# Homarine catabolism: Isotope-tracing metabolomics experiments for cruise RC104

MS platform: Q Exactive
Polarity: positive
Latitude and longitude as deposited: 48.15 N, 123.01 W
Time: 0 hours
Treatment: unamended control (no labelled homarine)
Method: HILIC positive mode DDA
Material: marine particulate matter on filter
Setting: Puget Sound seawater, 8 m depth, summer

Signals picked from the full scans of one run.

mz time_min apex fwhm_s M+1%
327.9434 20.44 8.6e3 118 -
100.0509 20.44 8.2e3 63 -
111.5410 20.44 7.2e3 15 -
213.2812 20.44 7.0e3 25 -
73.0403 20.47 8.1e3 47 -
117.1024 20.47 7.4e3 16 -
241.0098 20.47 7.3e3 62 -
362.9271 20.47 6.4e3 13 -
116.1265 20.47 6.1e3 7 -
240.1421 20.47 5.9e3 30 -
90.0554 20.47 5.8e3 23 -
274.2737 20.49 6.5e3 13 -
89.0602 20.51 8.9e3 58 -
497.9180 20.51 8.8e3 108 -
495.8828 20.51 6.7e3 19 -
165.0639 20.54 3.3e4 13 -
142.0479 20.54 1.5e4 35 -
439.9936 20.54 8.2e3 75 -
244.1904 20.54 7.3e3 20 -
122.0714 20.54 5.9e3 12 -
305.9563 20.54 5.8e3 10 -
123.3942 20.59 8.8e3 25 -
304.9594 20.59 6.7e3 18 -
115.0602 20.59 6.7e3 19 -
145.9342 20.61 8.2e3 17 -
224.9788 20.61 7.9e3 35 -
104.9081 20.61 7.7e3 43 -
101.0794 20.61 6.6e3 111 -
416.9775 20.61 6.3e3 27 -
502.9143 20.66 7.4e3 48 -
200.0049 20.66 7.4e3 105 -
106.0378 20.66 7.2e3 14 -
358.2009 20.66 6.0e3 16 -
451.8929 20.66 5.9e3 12 -
319.1143 20.68 8.8e3 24 -
308.9567 20.68 8.1e3 40 -
83.0177 20.68 7.6e3 35 -
361.9186 20.68 6.5e3 10 -
123.1168 20.71 6.9e3 9 -
226.9362 20.71 6.6e3 14 -
125.0822 20.71 5.9e3 26 -
242.9955 20.71 5.9e3 10 -
77.0392 20.73 1.4e4 59 -
317.0777 20.73 7.7e3 85 -
415.9811 20.73 6.2e3 26 -
228.1050 20.73 6.0e3 13 -
304.9366 20.76 1.5e4 55 -
142.9962 20.76 9.8e3 75 -
187.1262 20.76 7.7e3 95 -
142.1226 20.76 7.6e3 32 -
102.0665 20.76 7.0e3 59 -
305.9562 20.76 6.8e3 63 -
259.0080 20.76 6.6e3 12 -
164.0535 20.78 9.2e3 19 -
91.0547 20.80 1.4e4 29 -
180.0728 20.80 9.2e3 25 -
495.8828 20.80 7.6e3 30 -
167.1065 20.80 7.2e3 36 -
114.0551 20.80 7.1e3 12 -
253.9521 20.80 6.3e3 26 -
123.0317 20.83 2.1e4 24 -
216.0051 20.83 9.2e3 31 -
117.1024 20.83 6.3e3 26 -
236.0738 20.85 1.7e4 122 -
180.9975 20.85 8.3e3 62 -
144.9273 20.85 7.1e3 51 -
308.9901 20.85 7.0e3 20 -
165.0508 20.85 6.3e3 36 -
211.1692 20.85 5.8e3 14 -
188.9233 20.88 6.0e3 16 -
125.0822 20.88 5.9e3 20 -
525.8928 20.90 9.4e3 52 -
89.0795 20.90 8.0e3 134 -
512.8946 20.90 7.0e3 16 -
274.2738 20.90 6.6e3 32 -
165.0639 20.92 2.9e4 48 -
230.0843 20.92 7.3e3 109 -
162.1276 20.92 6.5e3 17 -
436.3415 20.92 6.0e3 14 -
198.9619 20.95 7.4e3 89 -
158.9861 20.95 6.9e3 17 -
361.9188 20.95 6.3e3 10 -
325.9600 20.95 6.1e3 46 -
165.0303 20.95 5.9e3 37 -
123.0490 20.97 2.4e4 46 -
115.0589 20.97 9.5e3 47 -
492.3234 20.97 8.0e3 11 -
308.9569 20.97 7.5e3 11 -
124.0968 20.99 8.0e3 79 -
98.9845 20.99 7.7e3 94 -
503.9108 20.99 6.4e3 16 -
242.9956 20.99 6.4e3 11 -
137.9802 21.02 1.5e4 55 -
89.0602 21.02 8.8e3 32 -
104.9081 21.02 7.7e3 10 -
214.9358 21.02 5.9e3 22 -
156.9825 21.04 1.7e4 9 -
125.0470 21.04 7.2e3 40 -
214.9712 21.04 6.3e3 32 -
216.0958 21.07 2.8e4 270 -
260.9118 21.07 1.0e4 246 -
244.1905 21.07 6.3e3 50 -
164.0802 21.09 9.9e3 42 -
319.1143 21.09 9.1e3 13 -
181.1626 21.09 7.2e3 48 -
180.0728 21.09 6.9e3 10 -
139.0283 21.09 6.2e3 19 -
164.0335 21.09 5.9e3 14 -
149.0596 21.09 5.9e3 13 -
259.0080 21.11 7.3e3 17 -
216.0053 21.11 7.1e3 15 -
329.9638 21.11 6.9e3 42 -
539.8725 21.11 5.9e3 22 -
170.0964 21.14 7.4e3 10 -
243.2065 21.14 6.9e3 89 -
141.0402 21.16 6.2e3 13 -
503.9105 21.16 6.1e3 12 -
253.9522 21.19 7.0e3 12 -
324.2164 21.19 6.1e3 36 -
123.0316 21.21 2.6e4 25 -
164.0534 21.21 1.1e4 17 -
416.9775 21.21 7.0e3 20 -
180.9975 21.21 6.9e3 25 -
226.9364 21.21 6.8e3 9 -
156.9825 21.24 1.8e4 12 -
87.0558 21.24 6.6e3 17 -
112.0953 21.26 9.8e3 186 -
415.9813 21.26 7.0e3 19 -
304.9595 21.26 6.9e3 29 -
252.1438 21.26 6.9e3 20 -
90.0554 21.26 6.1e3 7 -
123.3942 21.28 8.5e3 37 -
213.2813 21.28 7.9e3 62 -
451.8929 21.28 6.8e3 10 -
163.0293 21.28 6.1e3 20 -
166.0719 21.31 2.7e4 9 -
112.0872 21.31 6.9e3 20 -
260.9971 21.31 6.3e3 46 -
390.9392 21.33 1.1e4 42 -
123.0552 21.33 1.1e4 37 -
196.9744 21.33 8.4e3 46 -
226.1588 21.33 6.2e3 43 -
149.1172 21.36 7.7e3 17 -
223.0963 21.38 1.9e4 316 -
197.0168 21.38 1.2e4 92 -
181.9387 21.38 8.1e3 66 -
99.9710 21.38 6.8e3 82 -
118.1228 21.38 5.8e3 15 -
142.0480 21.40 1.4e4 56 -
167.1065 21.40 6.5e3 16 -
308.9567 21.40 6.0e3 20 -
156.9825 21.43 1.6e4 9 -
125.0822 21.45 8.1e3 14 -
295.9776 21.45 6.7e3 6 -
214.9020 21.48 8.8e3 55 -
195.0878 21.50 7.1e3 49 -
232.1134 21.50 7.1e3 24 -
183.0807 21.50 6.1e3 26 -
167.0613 21.52 7.9e3 32 -
183.0322 21.52 6.2e3 30 -
330.9749 21.52 5.8e3 11 -
178.0140 21.55 9.0e3 111 -
86.0799 21.57 8.8e3 330 -
558.9174 21.57 5.8e3 27 -
244.0235 21.60 7.1e3 22 -
200.0049 21.62 7.1e3 17 -
145.1083 21.64 2.4e4 73 -
226.1799 21.64 9.6e3 191 -
180.0728 21.64 8.2e3 30 -
145.0276 21.64 7.5e3 62 -
259.0081 21.64 7.5e3 47 -
289.9839 21.64 6.3e3 13 -
308.9568 21.64 6.1e3 19 -
295.9776 21.64 6.0e3 19 -
132.1019 21.67 7.3e3 46 -
112.0871 21.69 7.4e3 17 -
150.0266 21.72 1.1e4 34 -
142.1226 21.72 7.3e3 16 -
495.8828 21.72 6.9e3 52 -
95.0188 21.72 6.8e3 17 -
325.9602 21.72 5.9e3 24 -
126.0774 21.74 2.1e4 270 -
196.9749 21.74 7.2e3 26 -
125.0822 21.74 6.4e3 37 -
151.0964 21.74 6.2e3 7 -
106.0378 21.74 6.1e3 19 -
123.3943 21.76 7.0e3 15 -
142.0479 21.79 1.2e4 7 -
186.0359 21.79 7.7e3 39 -
128.0707 21.79 6.5e3 62 -
115.0590 21.81 7.5e3 39 -
102.0665 21.81 6.1e3 26 -
165.0639 21.84 2.9e4 40 -
497.9181 21.84 8.4e3 39 -
329.9639 21.84 6.0e3 22 -
153.0909 21.84 5.9e3 19 -
114.1109 21.86 1.8e4 361 -
229.1989 21.86 8.0e3 106 -
362.9270 21.86 6.1e3 15 -
128.9535 21.89 3.5e4 391 -
